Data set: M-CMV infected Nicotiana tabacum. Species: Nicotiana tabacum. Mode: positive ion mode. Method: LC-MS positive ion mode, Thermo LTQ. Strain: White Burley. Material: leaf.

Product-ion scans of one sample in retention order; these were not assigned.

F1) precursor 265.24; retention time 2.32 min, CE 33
Large (40-100%):
177.02; 248.15
Medium (10-40%):
113.96; 206.00
Small (0-10%):
88.97; 115.05; 151.97; 178.09; 207.14; 223.34; 249.26

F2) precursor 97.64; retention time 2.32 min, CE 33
Large (40-100%):
97.97
Small (0-10%):
68.89; 69.93

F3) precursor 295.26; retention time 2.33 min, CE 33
Large (40-100%):
223.70; 261.66; 276.99
Medium (10-40%):
193.20; 250.16; 251.08
Small (0-10%):
123.04; 143.09; 190.31; 217.59; 232.33; 248.27; 262.37; 278.11

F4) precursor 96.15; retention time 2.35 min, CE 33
Large (40-100%):
94.91; 95.86

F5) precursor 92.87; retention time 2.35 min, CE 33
Large (40-100%):
92.86
Small (0-10%):
73.93; 75.90

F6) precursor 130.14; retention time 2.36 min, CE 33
Large (40-100%):
130.06
Small (0-10%):
73.92

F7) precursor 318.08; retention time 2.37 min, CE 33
Large (40-100%):
205.00; 247.12; 265.03; 301.02
Medium (10-40%):
187.10; 229.10
Small (0-10%):
121.02; 179.02; 180.00; 283.08; 300.42

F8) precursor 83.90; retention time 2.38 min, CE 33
Large (40-100%):
83.84
Small (0-10%):
54.96; 55.95

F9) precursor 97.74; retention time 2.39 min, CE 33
Large (40-100%):
97.87
Small (0-10%):
68.76; 69.90

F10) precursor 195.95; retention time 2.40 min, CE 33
Large (40-100%):
163.86
Small (0-10%):
176.97; 177.94; 179.00; 181.82

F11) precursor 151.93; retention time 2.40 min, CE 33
Large (40-100%):
123.05; 134.95
Medium (10-40%):
123.96; 132.92; 151.90
Small (0-10%):
88.84; 106.96; 108.97; 133.94

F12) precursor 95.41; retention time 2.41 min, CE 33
Large (40-100%):
93.82

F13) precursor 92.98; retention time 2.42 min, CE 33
Large (40-100%):
93.07
Small (0-10%):
60.98; 73.98

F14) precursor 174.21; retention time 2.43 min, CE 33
Large (40-100%):
118.02; 174.22
Medium (10-40%):
99.93; 114.08; 156.09; 156.96
Small (0-10%):
57.97; 71.94; 119.09; 127.95; 129.98; 132.09; 140.89; 155.11

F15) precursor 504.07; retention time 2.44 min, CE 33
Large (40-100%):
486.79
Medium (10-40%):
355.03
Small (0-10%):
219.15; 485.32

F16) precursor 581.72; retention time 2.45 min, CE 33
Large (40-100%):
540.25; 552.94; 553.67
Medium (10-40%):
219.18; 541.13
Small (0-10%):
188.19; 220.23; 391.63; 498.89; 500.65; 560.03; 560.80; 566.35; 572.52

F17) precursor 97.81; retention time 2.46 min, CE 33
Large (40-100%):
97.91
Small (0-10%):
68.97

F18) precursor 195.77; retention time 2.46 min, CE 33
Large (40-100%):
163.88
Small (0-10%):
112.01; 162.87; 177.07; 178.10; 179.13; 181.79

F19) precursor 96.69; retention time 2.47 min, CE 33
Large (40-100%):
95.92; 96.97

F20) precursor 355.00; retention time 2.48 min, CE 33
Large (40-100%):
193.09

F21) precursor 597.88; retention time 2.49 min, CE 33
Large (40-100%):
581.55; 582.20
Medium (10-40%):
219.19; 556.27
Small (0-10%):
220.23; 516.73; 540.14; 553.21; 557.20; 569.04; 569.74; 579.40; 580.52; 583.12

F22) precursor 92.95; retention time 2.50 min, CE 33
Large (40-100%):
92.86
Small (0-10%):
60.94; 73.95; 74.93

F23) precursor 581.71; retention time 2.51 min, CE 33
Large (40-100%):
219.09; 539.98; 540.74; 553.21
Medium (10-40%):
554.15; 560.21
Small (0-10%):
188.14; 220.25; 391.37; 500.72; 548.44; 552.05; 565.80; 566.78

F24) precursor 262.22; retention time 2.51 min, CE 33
Large (40-100%):
244.22
Medium (10-40%):
245.17
Small (0-10%):
226.28; 243.33

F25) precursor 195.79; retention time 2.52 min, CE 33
Large (40-100%):
163.90
Medium (10-40%):
163.02
Small (0-10%):
177.03; 177.95; 178.98; 181.61

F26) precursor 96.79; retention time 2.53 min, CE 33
Large (40-100%):
96.92
Small (0-10%):
68.88

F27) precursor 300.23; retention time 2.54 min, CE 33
Large (40-100%):
283.26

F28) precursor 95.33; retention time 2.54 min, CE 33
Large (40-100%):
93.83

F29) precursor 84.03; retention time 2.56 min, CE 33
Large (40-100%):
83.86
Small (0-10%):
82.99

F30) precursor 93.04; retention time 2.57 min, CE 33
Large (40-100%):
93.00
Small (0-10%):
60.06; 73.93; 75.03

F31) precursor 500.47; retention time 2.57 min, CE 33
Large (40-100%):
219.11; 458.86; 459.68; 472.18
Medium (10-40%):
163.06; 473.06; 478.92
Small (0-10%):
162.10; 188.17; 220.24; 391.47; 479.69; 485.33; 491.72

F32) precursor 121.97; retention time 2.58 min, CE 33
Large (40-100%):
104.86; 121.93
Small (0-10%):
60.82; 92.85; 102.93; 103.90

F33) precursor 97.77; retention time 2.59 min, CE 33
Large (40-100%):
97.97
Small (0-10%):
68.96; 69.99; 94.97

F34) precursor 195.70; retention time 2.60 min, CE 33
Large (40-100%):
163.90
Medium (10-40%):
162.85
Small (0-10%):
177.05; 178.07; 179.14; 181.66

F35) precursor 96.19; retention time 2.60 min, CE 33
Large (40-100%):
66.91; 67.95

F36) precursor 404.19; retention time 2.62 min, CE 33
Large (40-100%):
224.98
Medium (10-40%):
207.09
Small (0-10%):
180.06; 386.60

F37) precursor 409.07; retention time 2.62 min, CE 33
Large (40-100%):
185.05; 247.06
Medium (10-40%):
378.18; 379.34
Small (0-10%):
186.07; 226.98; 228.09; 248.00; 362.23; 376.42; 390.33; 391.36; 392.23

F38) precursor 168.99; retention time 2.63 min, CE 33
Large (40-100%):
151.04
Small (0-10%):
150.03

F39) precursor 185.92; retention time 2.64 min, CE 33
Large (40-100%):
109.84; 169.00
Medium (10-40%):
166.97; 168.29
Small (0-10%):
111.01; 138.94; 156.95

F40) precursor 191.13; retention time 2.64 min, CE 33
Large (40-100%):
172.91
Medium (10-40%):
161.08; 173.83
Small (0-10%):
105.04; 121.04; 160.08; 162.09; 182.03

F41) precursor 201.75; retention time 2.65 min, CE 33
Large (40-100%):
154.94; 183.03; 184.00; 185.08
Medium (10-40%):
145.09; 156.09; 158.91; 165.31; 166.17; 168.99; 173.09
Small (0-10%):
157.14; 170.13; 172.20

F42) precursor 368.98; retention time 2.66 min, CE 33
Large (40-100%):
185.06
Small (0-10%):
109.99

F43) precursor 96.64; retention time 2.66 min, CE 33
Large (40-100%):
97.02
Medium (10-40%):
95.99

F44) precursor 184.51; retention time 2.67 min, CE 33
Large (40-100%):
109.91
Medium (10-40%):
166.97
Small (0-10%):
108.94; 156.86; 166.06

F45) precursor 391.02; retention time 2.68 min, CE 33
Large (40-100%):
207.04
Medium (10-40%):
206.04
Small (0-10%):
148.97

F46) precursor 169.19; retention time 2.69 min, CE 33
Large (40-100%):
151.05
Medium (10-40%):
150.00
Small (0-10%):
141.13; 152.04

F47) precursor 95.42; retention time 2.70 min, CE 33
Large (40-100%):
82.87

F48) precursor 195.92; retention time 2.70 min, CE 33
Large (40-100%):
163.90
Medium (10-40%):
163.19
Small (0-10%):
137.90; 177.08; 178.11; 179.09; 181.94

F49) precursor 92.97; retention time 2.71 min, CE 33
Large (40-100%):
92.87
Small (0-10%):
60.87; 73.87; 74.89

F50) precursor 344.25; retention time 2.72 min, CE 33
Large (40-100%):
327.24

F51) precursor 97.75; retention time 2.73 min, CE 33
Large (40-100%):
97.91
Small (0-10%):
68.79; 70.02

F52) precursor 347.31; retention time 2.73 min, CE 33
Large (40-100%):
329.23
Medium (10-40%):
311.31; 328.19; 330.22
Small (0-10%):
304.77; 312.36

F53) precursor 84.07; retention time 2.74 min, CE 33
Large (40-100%):
83.93
Small (0-10%):
83.03

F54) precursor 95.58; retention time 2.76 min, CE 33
Large (40-100%):
95.84
Small (0-10%):
67.01

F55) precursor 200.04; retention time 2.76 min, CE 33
Large (40-100%):
153.97
Medium (10-40%):
182.97

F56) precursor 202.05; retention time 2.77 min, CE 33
Large (40-100%):
155.93
Medium (10-40%):
154.93; 184.96
Small (0-10%):
154.04; 157.08; 184.02

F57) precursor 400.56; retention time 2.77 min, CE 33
Large (40-100%):
200.02
Small (0-10%):
154.01; 201.09

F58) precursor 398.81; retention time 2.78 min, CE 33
Large (40-100%):
200.04
Medium (10-40%):
153.99

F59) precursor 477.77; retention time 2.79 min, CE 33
Large (40-100%):
200.12; 396.20; 397.53; 461.18
Medium (10-40%):
296.01; 387.28; 396.90; 432.97; 435.21; 441.14; 451.65; 458.48; 459.38; 460.30

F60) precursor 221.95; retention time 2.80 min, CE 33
Large (40-100%):
203.07; 204.05; 205.16
Medium (10-40%):
85.88; 160.98; 163.10; 165.08; 177.14; 178.19; 189.18; 190.05; 193.40; 194.19
Small (0-10%):
175.98

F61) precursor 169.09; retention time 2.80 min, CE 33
Large (40-100%):
151.06; 152.02
Medium (10-40%):
149.99
Small (0-10%):
140.98

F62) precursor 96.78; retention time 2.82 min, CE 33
Large (40-100%):
95.92; 96.90

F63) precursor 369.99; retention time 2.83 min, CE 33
Large (40-100%):
335.24
Small (0-10%):
177.12; 352.98

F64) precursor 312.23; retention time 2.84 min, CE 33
Large (40-100%):
295.00
Small (0-10%):
162.97; 268.29; 270.41; 293.69

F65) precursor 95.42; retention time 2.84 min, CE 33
Large (40-100%):
94.82; 95.87

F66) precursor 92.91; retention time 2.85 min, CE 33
Large (40-100%):
92.91
Small (0-10%):
74.94; 76.99

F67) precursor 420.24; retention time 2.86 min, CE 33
Large (40-100%):
259.06; 295.05
Medium (10-40%):
144.86; 205.07; 217.16; 241.04; 253.08; 270.99; 277.14
Small (0-10%):
126.99; 133.04; 163.02; 187.11; 288.16

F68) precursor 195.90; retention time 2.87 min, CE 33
Large (40-100%):
163.96
Medium (10-40%):
163.11
Small (0-10%):
177.06; 177.98; 178.95; 181.83

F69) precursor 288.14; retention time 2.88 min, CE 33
Large (40-100%):
252.78; 270.89
Medium (10-40%):
235.03
Small (0-10%):
161.10; 180.14; 217.02; 251.46

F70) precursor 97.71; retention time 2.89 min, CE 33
Large (40-100%):
97.88
Small (0-10%):
54.91; 69.08

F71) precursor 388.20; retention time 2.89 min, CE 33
Large (40-100%):
371.23
Small (0-10%):
327.36

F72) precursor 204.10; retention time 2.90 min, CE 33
Large (40-100%):
186.96
Medium (10-40%):
186.31
Small (0-10%):
184.99

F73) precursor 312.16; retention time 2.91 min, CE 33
Large (40-100%):
294.93
Small (0-10%):
144.89; 162.92

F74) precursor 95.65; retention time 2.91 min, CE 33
Large (40-100%):
95.85
Small (0-10%):
67.05; 81.09

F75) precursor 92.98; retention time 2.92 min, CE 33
Large (40-100%):
92.98
Small (0-10%):
60.94; 73.87; 74.72

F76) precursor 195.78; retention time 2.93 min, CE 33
Large (40-100%):
164.05
Medium (10-40%):
163.17
Small (0-10%):
177.01; 178.04; 179.03; 181.90

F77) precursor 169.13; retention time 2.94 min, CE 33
Large (40-100%):
150.97
Medium (10-40%):
141.08; 150.01
Small (0-10%):
152.01

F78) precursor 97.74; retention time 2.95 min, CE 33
Large (40-100%):
97.94
Small (0-10%):
54.90; 68.80; 69.97

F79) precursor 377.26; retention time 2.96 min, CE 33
Large (40-100%):
243.02
Medium (10-40%):
244.11; 359.21
Small (0-10%):
360.19

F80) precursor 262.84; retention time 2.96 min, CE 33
Large (40-100%):
115.95; 244.27; 245.33
Medium (10-40%):
171.31; 189.17; 201.97; 217.08; 218.36; 227.14; 230.09; 231.03; 234.06; 234.96; 246.55

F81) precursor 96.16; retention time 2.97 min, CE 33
Large (40-100%):
95.83
Small (0-10%):
79.00

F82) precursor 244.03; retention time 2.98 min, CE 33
Large (40-100%):
198.03
Medium (10-40%):
226.88
Small (0-10%):
199.03

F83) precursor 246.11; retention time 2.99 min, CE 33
Large (40-100%):
200.08
Medium (10-40%):
199.17
Small (0-10%):
198.15; 201.03; 228.12; 228.93

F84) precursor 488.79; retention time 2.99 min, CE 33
Large (40-100%):
244.02; 246.06
Medium (10-40%):
197.92; 200.02; 245.08
Small (0-10%):
199.13

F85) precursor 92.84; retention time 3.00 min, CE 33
Large (40-100%):
92.86
Small (0-10%):
63.91; 74.93

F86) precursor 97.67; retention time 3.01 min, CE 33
Large (40-100%):
97.91
Small (0-10%):
54.83; 68.87

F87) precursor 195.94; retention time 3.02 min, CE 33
Large (40-100%):
178.00
Medium (10-40%):
163.97
Small (0-10%):
150.08

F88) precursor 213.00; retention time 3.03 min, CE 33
Large (40-100%):
153.86; 195.08
Medium (10-40%):
177.08; 180.23; 180.98; 194.10; 196.13; 197.10
Small (0-10%):
120.02; 166.11; 167.10; 169.09; 182.05; 184.08

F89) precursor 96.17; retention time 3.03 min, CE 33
Large (40-100%):
95.94
Small (0-10%):
69.10

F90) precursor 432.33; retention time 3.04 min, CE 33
Large (40-100%):
415.31
Medium (10-40%):
234.09; 252.12; 270.12
Small (0-10%):
216.23

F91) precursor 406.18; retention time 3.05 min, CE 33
Large (40-100%):
209.16
Medium (10-40%):
226.96
Small (0-10%):
151.04; 167.18; 173.20; 191.26; 374.20; 388.45; 389.10
